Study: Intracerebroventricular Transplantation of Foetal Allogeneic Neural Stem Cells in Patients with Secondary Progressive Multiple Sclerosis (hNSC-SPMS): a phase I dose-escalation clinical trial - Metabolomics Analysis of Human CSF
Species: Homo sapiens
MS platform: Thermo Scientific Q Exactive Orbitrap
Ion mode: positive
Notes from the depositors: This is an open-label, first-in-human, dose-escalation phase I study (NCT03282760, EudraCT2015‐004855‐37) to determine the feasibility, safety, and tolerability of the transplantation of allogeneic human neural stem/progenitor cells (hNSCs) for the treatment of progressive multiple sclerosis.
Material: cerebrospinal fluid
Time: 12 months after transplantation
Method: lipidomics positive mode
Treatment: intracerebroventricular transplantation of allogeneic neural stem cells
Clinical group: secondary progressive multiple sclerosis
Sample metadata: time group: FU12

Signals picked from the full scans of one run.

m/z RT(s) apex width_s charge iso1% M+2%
230.9980 131 1.0e5 7 - - -
507.0649 131 9.4e4 11 - - -
192.9795 131 7.7e4 9 - - -
248.9877 131 6.3e4 10 - - -
301.0661 131 5.8e4 7 - - -
221.0843 131 4.7e4 12 - - -
613.1449 132 2.9e5 5 - - -
655.1937 132 2.7e5 6 - - -
475.0019 132 2.4e5 5 - - -
563.0751 132 2.2e5 5 - - -
610.2383 132 1.6e5 10 1 45 -
450.3399 132 1.0e5 9 - - -
593.0676 132 8.3e4 7 - - -
270.0683 132 4.9e4 7 - - -
572.1483 133 1.1e5 6 - - -
467.2617 133 5.8e4 7 - - -
269.2472 133 5.3e4 40 - - -
187.1439 133 4.7e4 12 - - -
668.1761 134 3.0e5 4 - - -
723.1425 134 2.8e5 5 - - -
724.1426 134 2.5e5 5 - - -
730.2442 134 2.5e5 4 - - -
731.2440 134 2.1e5 4 - - -
685.1870 134 2.0e5 4 - - -
686.1869 134 1.6e5 5 - - -
644.1882 136 1.3e5 5 - - -
711.1457 136 7.9e4 9 - - -
598.1141 136 5.8e4 15 - - -
238.0778 137 2.3e5 5 - - -
181.0709 137 1.8e5 5 - - -
498.1669 137 1.8e5 5 - - -
545.0797 137 1.7e5 9 - - -
239.0759 137 1.7e5 6 - - -
450.1132 137 1.2e5 12 - - -
709.1466 137 1.1e5 10 - - -
324.9860 137 7.7e4 10 - - -
321.3149 137 5.7e4 10 - - -
510.1859 137 5.2e4 5 - - -
360.3234 138 8.7e4 5 - - -
392.1091 138 5.7e4 23 - - -
142.0347 138 3.5e4 15 - - -
491.1249 139 2.7e5 7 1 25 -
947.2342 139 2.5e5 6 1 78 75
419.0852 139 2.4e5 6 - - -
382.0435 139 2.0e5 7 - - -
433.0472 139 1.9e5 6 - - -
344.9764 139 1.7e5 7 - - -
695.0941 139 1.5e5 10 - - -
526.1389 139 1.4e5 6 - - -
616.1207 139 1.2e5 6 - - -
450.1650 139 1.1e5 7 - - -
586.1495 139 8.5e4 10 - - -
363.2526 139 4.8e4 7 - - -
561.0979 141 2.6e5 7 1 38 -
475.1849 141 1.6e5 7 - - -
627.1613 141 1.5e5 6 - - -
419.3154 141 1.4e5 10 - - -
433.0655 141 1.3e5 6 - - -
655.1023 141 1.3e5 5 - - -
567.1177 141 1.3e5 7 - - -
696.0961 141 1.2e5 10 - - -
589.0982 141 8.2e4 6 - - -
415.3409 142 1.4e5 6 - - -
159.0326 142 9.9e4 70 - - -
173.1285 142 9.6e4 103 - - -
153.1023 142 5.1e4 68 - - -
599.1116 142 5.0e4 11 - - -
128.1070 142 4.4e4 36 - - -
242.0727 143 3.0e5 7 - - -
655.1314 143 2.8e5 6 1 48 -
243.0709 143 2.6e5 6 - - -
698.2732 143 1.2e5 4 - - -
685.2563 143 6.7e4 5 - - -
416.2148 143 6.1e4 29 - - -
781.1889 144 1.4e5 7 1 77 -
310.3102 147 1.6e5 11 - - -
381.2974 147 8.8e4 8 - - -
341.3051 147 6.0e4 20 - - -
619.0973 148 6.0e4 9 - - -
551.1650 149 3.0e5 6 1 52 35
589.1212 149 1.3e5 4 - - -
584.2051 149 5.6e4 10 - - -
209.1280 149 3.3e4 9 - - -
579.1959 151 1.9e5 6 1 58 -
507.1566 151 1.8e5 8 1 41 -
447.3465 151 1.8e5 9 1 29 -
651.1017 151 1.7e5 5 1 48 -
505.1050 151 1.5e5 8 1 28 -
563.1644 151 7.7e4 10 - - -
336.3259 151 5.1e4 10 - - -
223.1442 151 3.0e4 71 - - -
230.1751 151 2.9e4 64 - - -
436.3420 152 2.9e5 10 1 24 -
716.2281 152 2.9e5 8 1 55 38
475.0030 152 2.6e5 6 1 40 27
563.0742 152 2.6e5 8 1 54 43
673.1963 152 2.4e5 5 1 47 -
429.2399 152 1.9e5 10 1 27 -
658.2037 152 1.7e5 5 - - -
507.0664 152 1.3e5 6 - - -
